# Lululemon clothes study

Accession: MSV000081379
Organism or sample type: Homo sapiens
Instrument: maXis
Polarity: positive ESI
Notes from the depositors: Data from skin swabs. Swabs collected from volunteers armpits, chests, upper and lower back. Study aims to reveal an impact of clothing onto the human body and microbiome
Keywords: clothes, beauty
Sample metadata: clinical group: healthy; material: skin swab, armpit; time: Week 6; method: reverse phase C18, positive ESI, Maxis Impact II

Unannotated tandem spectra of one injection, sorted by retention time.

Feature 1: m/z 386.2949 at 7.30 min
101.0986 4
108.0863 4
115.0544 3
115.0731 11
115.1125 15
117.0600 6
117.0918 100
118.0969 12
118.1142 3
119.0923 5
135.1038 4
173.1549 18
174.1226 4
175.1323 46
175.2227 4
176.1365 3
231.1555 4
233.1752 15
234.2067 3
235.1769 4
254.1594 4
291.2190 6
308.1209 5
309.2220 4
310.2430 4
349.2653 11
367.2711 4
368.2731 3

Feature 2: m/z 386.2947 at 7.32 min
87.0423 2
95.0920 3
99.0793 2
101.0951 6
115.0765 4
115.1125 21
116.1188 3
117.0909 100
118.0948 8
119.0983 2
135.1022 7
156.1369 3
159.1352 3
173.1537 12
175.1329 56
176.1365 7
177.1149 3
177.1370 4
193.1451 4
231.1528 3
233.1759 24
251.1844 5
291.1717 3
291.2165 7
309.2257 3
347.2602 2
349.2561 6
367.2616 11

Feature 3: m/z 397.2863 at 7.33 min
81.0303 33
97.1021 6
99.0807 17
101.0973 8
115.0779 6
115.1118 55
116.1155 16
117.0914 100
118.0941 14
135.1016 11
173.1532 70
174.1558 13
175.1326 63
176.1342 11
185.1327 8
232.2021 6
233.1324 7
233.1740 38
234.1745 5
243.1727 5
289.2365 9
291.2162 18
292.2195 5
307.2433 8
350.2578 7
367.2701 8
371.2460 8
372.2466 6

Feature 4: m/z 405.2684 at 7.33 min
115.1110 8
117.0893 6
171.0336 4
173.0491 4
173.1549 8
174.0921 10
176.1119 4
195.1168 5
203.1120 22
204.1128 6
205.1056 4
209.0706 4
210.1185 4
232.1337 11
249.0995 4
261.1602 4
269.0743 4
289.1362 11
290.1294 4
307.1431 7
319.6999 4
347.1747 11
351.1603 4
376.2464 7
376.7520 4
397.8628 5
405.2676 100

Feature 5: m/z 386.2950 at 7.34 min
74.9835 2
99.0314 3
99.0792 13
100.0845 3
101.0971 11
102.1008 3
108.0839 2
115.0760 7
115.1123 27
117.0911 100
117.1206 3
118.0597 2
118.0934 13
135.1027 2
136.1047 4
173.1544 16
174.1556 3
175.1320 53
176.1144 2
176.1376 7
193.1471 2
203.1633 3
233.1744 27
234.1756 9
251.1840 2
291.2166 8
309.2264 3
350.2523 2

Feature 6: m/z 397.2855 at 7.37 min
81.0322 20
97.1017 6
99.0791 5
101.0966 13
115.0758 18
115.1115 58
116.0797 6
116.1136 8
117.0912 100
118.0961 9
135.1032 4
173.1534 52
175.1327 49
176.1365 5
191.1665 6
215.1442 6
231.1974 9
233.1745 37
234.1754 9
291.2152 18
292.2213 6
309.2310 5
311.2217 8
349.2556 14
367.2630 5
369.2680 4
371.2557 9
372.2486 5

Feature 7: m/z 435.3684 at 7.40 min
89.0545 23
89.0695 33
99.0835 30
105.0743 23
111.1111 40
133.0866 51
162.9754 21
165.0642 21
175.0959 35
177.1123 19
197.2312 37
221.1276 21
239.1481 100
249.0417 18
271.7105 24
285.2419 23
285.2772 19
303.2909 32
324.8194 20
330.3087 30
347.1676 23
373.2195 19
391.3514 21
394.1812 20
405.2656 22
415.2537 65
415.7603 20
416.2599 23

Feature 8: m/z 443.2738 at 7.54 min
115.1110 34
117.0913 14
186.0182 14
189.0092 17
190.9971 14
191.0357 16
204.9976 15
207.0271 16
209.0328 23
228.0607 16
231.0629 21
242.1233 19
247.0408 45
248.0248 15
248.0531 34
249.0596 22
249.1049 15
251.0564 14
252.0587 18
261.0697 15
302.0909 27
305.0923 16
308.1033 15
310.1026 18
319.1630 23
405.1780 20
425.1805 19
443.2772 100

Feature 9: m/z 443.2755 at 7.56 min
115.1124 86
151.0916 36
161.0154 41
173.1506 73
175.1202 36
189.0065 76
191.0105 38
217.0135 33
231.1178 33
247.0444 65
249.0641 64
251.0619 59
289.1035 76
290.1066 35
291.1591 35
304.1068 46
305.0924 69
309.1254 40
310.0969 36
324.1029 42
347.1349 78
357.7000 46
365.1519 87
367.1384 44
405.1826 42
423.1929 62
441.7749 55
443.2804 100

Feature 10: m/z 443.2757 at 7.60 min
115.0908 21
154.0581 25
161.0064 22
173.1544 25
174.1569 29
189.0044 50
189.0236 21
191.0203 23
207.0365 27
231.0450 24
233.0439 20
233.0679 21
247.0484 35
249.0643 32
259.0820 25
263.1237 26
289.0856 21
290.1607 21
305.0941 28
307.0941 38
318.1715 23
321.1124 21
349.1415 24
365.1461 24
366.1483 32
407.2937 23
441.7477 31
443.2783 100

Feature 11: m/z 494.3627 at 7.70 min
97.0668 14
99.0812 45
101.0974 14
115.0759 34
117.0911 91
133.0800 12
135.1056 24
157.0787 10
157.1221 41
159.1368 21
175.1337 100
175.1633 12
175.2070 12
176.1346 24
177.1177 19
187.0491 12
215.1631 14
233.1758 78
234.1776 20
283.1790 21
284.2007 11
291.2116 17
299.2921 16
308.1490 11
309.2291 11
349.2343 12
350.2578 13
473.8056 17

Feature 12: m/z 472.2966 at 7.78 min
101.0957 17
115.0931 14
115.1112 66
117.0935 21
160.9763 14
163.0040 14
173.1541 28
173.1756 14
174.0704 34
175.0703 16
191.0020 17
191.0183 21
209.0327 15
210.0183 15
211.0341 14
219.0014 14
247.0499 29
249.0375 20
249.0661 35
263.0724 16
290.1137 15
291.0898 17
299.1549 20
309.0837 29
347.1414 23
469.5224 15
470.7947 35
472.3014 100

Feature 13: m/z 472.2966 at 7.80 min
115.1139 43
116.1167 21
117.0936 32
160.9739 18
173.1529 58
175.1351 41
188.9986 25
191.9982 22
209.0277 19
234.1892 20
235.0677 21
244.0480 30
245.0614 23
247.0474 42
249.0611 42
251.0557 24
305.0939 31
347.1377 18
360.1380 22
362.1476 19
363.0880 22
367.1521 24
407.2585 18
416.2538 25
422.9766 21
423.1922 22
424.1910 21
472.2973 100

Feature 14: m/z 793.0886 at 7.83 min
101.0972 14
115.0757 23
115.1119 66
116.0780 5
117.0920 74
157.1232 11
159.1396 12
159.1455 9
173.1537 100
174.1598 13
175.1346 67
176.1341 10
191.1643 11
215.1519 7
231.1962 22
231.2392 5
232.1985 6
233.1762 50
234.1801 8
249.2057 11
290.2370 6
291.2152 28
292.2162 7
349.2623 13
407.3038 16
447.3356 7
465.3436 11
523.3991 6

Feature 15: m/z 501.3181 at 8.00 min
87.0461 23
115.1145 51
117.0909 31
173.1536 66
175.1363 26
188.9963 18
191.0200 27
193.0063 19
206.0319 25
207.0149 19
209.0126 20
232.2034 17
234.1801 21
247.0474 27
248.9958 17
249.0394 35
262.0691 19
291.2141 18
302.0898 20
305.0938 22
319.1749 21
360.1721 17
363.1386 23
365.1546 19
367.2896 18
423.1936 29
425.1790 19
501.3156 100

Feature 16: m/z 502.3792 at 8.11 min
77.0609 2
99.0806 6
101.0959 12
108.0858 2
115.0757 8
115.1116 49
116.1163 3
117.0914 100
118.0943 6
135.1018 4
157.1241 2
159.1387 2
173.1176 2
173.1534 36
174.1572 4
175.1330 71
176.1356 5
193.1414 2
231.1951 5
232.1970 1
233.1749 28
234.1779 6
291.2166 11
292.2177 2
309.2255 2
349.2594 5
367.2655 2
407.2966 4

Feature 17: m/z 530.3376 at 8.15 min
115.1107 100
117.0904 45
118.0945 32
136.9752 31
160.9681 25
160.9858 30
173.0885 32
173.1549 36
175.1295 40
191.0024 23
209.0306 50
233.1733 44
247.0513 34
249.0474 25
251.0571 23
251.1707 23
253.0015 24
288.0708 31
289.0947 43
291.2126 34
308.1062 23
309.1014 32
349.2561 26
365.1497 41
423.1940 29
427.1996 25
481.2264 26
530.3408 52

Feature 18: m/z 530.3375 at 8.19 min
99.0812 33
101.0974 37
115.1114 82
116.1163 32
117.0940 92
173.1536 60
191.0026 38
191.0246 45
193.0169 31
209.0319 28
230.0378 28
231.1961 49
232.1176 31
232.2056 33
241.1142 30
247.0453 35
249.0624 35
250.0424 31
252.0625 34
293.1090 30
305.0860 54
344.1468 28
365.1502 33
387.2811 35
423.1696 57
426.1841 38
465.3448 33
530.3390 100

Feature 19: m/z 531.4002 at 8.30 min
97.1022 2
99.0815 5
101.0965 12
115.0754 13
115.1122 75
116.1163 6
117.0918 100
118.0954 6
135.1018 4
157.1234 2
159.1363 4
173.1190 2
173.1541 50
174.1559 7
175.1335 64
176.1360 7
231.1600 2
231.1946 4
233.1749 37
234.1783 4
291.2166 12
309.2256 2
349.2588 5
367.2725 3
407.2994 3
408.3077 2
483.3540 2
523.3813 2

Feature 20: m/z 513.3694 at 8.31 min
81.0331 19
99.0792 20
115.0734 23
115.1119 66
117.0916 85
118.0968 18
133.0854 18
135.0916 19
160.1507 16
173.1174 18
173.1535 92
175.1345 100
176.1329 17
231.1870 21
233.1759 40
243.1811 18
252.1788 16
289.2418 23
291.2154 22
307.1881 24
309.2193 15
330.2475 18
349.2574 24
370.2634 16
408.3066 18
427.3005 22
445.2549 16
447.2911 21

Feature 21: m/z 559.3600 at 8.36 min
115.0777 30
115.1133 73
115.1387 25
117.0905 100
173.1546 56
174.1432 34
174.1600 32
175.0300 29
191.0223 30
204.0204 29
207.0153 31
232.1050 27
233.1661 43
249.0856 33
251.0570 28
289.0923 38
305.0871 45
308.1094 25
309.1067 32
347.1396 25
349.2537 28
363.1403 48
365.1512 36
367.1388 30
406.1801 31
423.1929 27
463.2171 26
559.3560 61

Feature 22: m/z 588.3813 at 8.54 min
99.0788 32
115.1109 62
116.1073 21
117.0792 23
161.0107 21
175.1328 26
189.0060 23
191.0215 21
211.0255 22
233.0430 21
233.1830 21
244.0599 24
246.9869 23
249.0411 23
249.0639 46
251.0597 25
291.1881 26
291.2145 26
291.2459 21
309.0923 26
348.1545 22
349.2552 34
365.1379 27
409.2112 21
423.2071 24
537.2486 24
584.9291 25
588.3783 100

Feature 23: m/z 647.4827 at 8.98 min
99.0810 5
101.0963 9
115.0757 7
115.1113 59
116.1151 2
117.0908 100
117.1189 3
118.0961 10
135.1001 5
157.1212 4
159.1367 5
173.1535 78
174.1566 5
175.1327 50
176.1358 7
231.1581 2
231.1950 14
233.1745 32
234.1794 3
251.1851 2
291.2163 10
292.2201 4
309.2269 4
349.2599 5
350.2636 2
407.2997 7
465.3416 4
523.3845 2

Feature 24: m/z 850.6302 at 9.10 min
97.0635 6
101.0961 18
115.0739 13
115.1121 72
116.1141 7
117.0908 78
157.1202 6
159.1354 9
173.1538 100
174.1545 9
175.1323 53
176.1359 13
231.1582 6
231.1946 35
233.1738 46
234.1781 9
289.2400 11
291.2162 24
309.2279 8
347.2871 6
349.2609 12
367.2680 8
407.3017 6
465.3392 6
466.3436 6
523.3854 10
581.4213 6
639.4712 7

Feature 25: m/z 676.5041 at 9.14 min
99.0801 9
101.0979 9
115.0748 15
115.1116 100
116.0770 7
116.1161 5
117.0906 96
118.0961 10
157.1218 5
159.1358 7
173.1530 92
174.1570 19
175.1329 70
176.1345 5
177.1476 5
189.1491 5
231.1562 4
231.1950 19
233.1743 56
234.1727 7
291.2144 29
292.2134 5
349.2580 17
407.2981 8
408.3034 4
425.3051 7
523.3754 6
581.4299 5

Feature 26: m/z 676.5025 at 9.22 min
97.1013 4
99.0809 8
101.0962 16
115.0769 12
115.1115 65
116.1170 7
117.0910 72
118.0956 5
135.1006 5
157.1211 4
159.1369 5
173.1537 100
174.1572 13
175.1327 62
176.1360 7
189.1481 3
231.1598 8
231.1958 15
233.1751 40
234.1748 7
289.2383 4
291.2156 12
292.2133 4
349.2578 9
367.2717 4
407.2952 8
465.3424 4
466.3470 5

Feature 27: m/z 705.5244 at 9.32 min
99.0783 5
101.0968 9
102.0997 5
115.0761 13
115.1121 66
116.1175 4
117.0916 100
118.0946 6
159.1349 4
173.1535 94
174.1557 14
175.1328 53
176.1385 11
177.1414 5
231.1949 14
232.1991 6
233.1742 50
234.1743 8
251.1822 6
291.2168 17
292.2201 5
309.2238 5
349.2619 7
407.2993 12
408.2979 5
483.3538 4
523.3772 4
581.4232 4

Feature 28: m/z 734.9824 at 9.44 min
101.1019 22
115.0767 16
115.1104 37
116.1211 14
117.0923 56
118.0968 13
173.1549 100
175.1364 39
209.0305 13
231.1992 13
233.1741 48
247.0567 15
249.0533 12
263.0879 13
291.0873 14
291.2175 13
309.2149 17
347.2757 17
348.2636 15
349.2603 26
391.2968 23
461.5335 14
465.3362 29
481.2008 15
483.3788 16
732.9977 20
733.0380 15
733.4816 37

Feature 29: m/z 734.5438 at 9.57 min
99.0818 13
101.0944 21
108.0843 12
115.0751 21
115.1119 100
116.0799 10
116.1154 16
117.0917 83
117.1156 11
135.1043 9
157.1234 11
159.1343 14
173.1521 92
174.1548 15
175.1341 61
176.1371 19
231.1973 12
233.1735 61
234.1785 16
234.2116 10
290.2624 9
291.2177 28
309.2267 15
349.2570 23
407.2993 18
465.3406 14
523.3809 10
523.4240 11

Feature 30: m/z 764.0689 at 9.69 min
99.0972 8
101.0970 14
115.0752 18
115.1123 74
116.1143 21
117.0913 72
118.0948 12
157.1185 14
159.1431 11
173.1530 100
174.1333 11
174.1544 24
175.1345 76
175.1913 9
176.1367 16
231.1945 32
233.1742 69
234.1839 8
249.2045 9
250.2034 9
251.1882 8
289.2378 10
291.2174 18
307.2549 10
349.2620 12
352.2632 9
407.2995 13
425.3217 8

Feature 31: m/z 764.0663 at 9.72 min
101.0969 20
115.0760 23
115.1122 80
116.1147 18
117.0916 88
118.0940 11
157.1203 13
173.1540 100
174.1589 18
175.1328 64
176.1365 14
231.1964 32
232.1991 24
233.1741 48
234.1064 8
234.1552 9
236.1769 9
249.2038 15
273.2116 10
291.2189 15
292.2168 12
309.2321 9
349.2620 14
423.2953 8
465.3443 10
466.3449 9
483.3501 8
523.3589 8

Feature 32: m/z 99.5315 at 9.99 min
84.9958 34
87.0051 36
88.0251 100
89.0040 38
91.0257 56
96.8560 19
97.0132 39
97.0300 36
97.9506 27
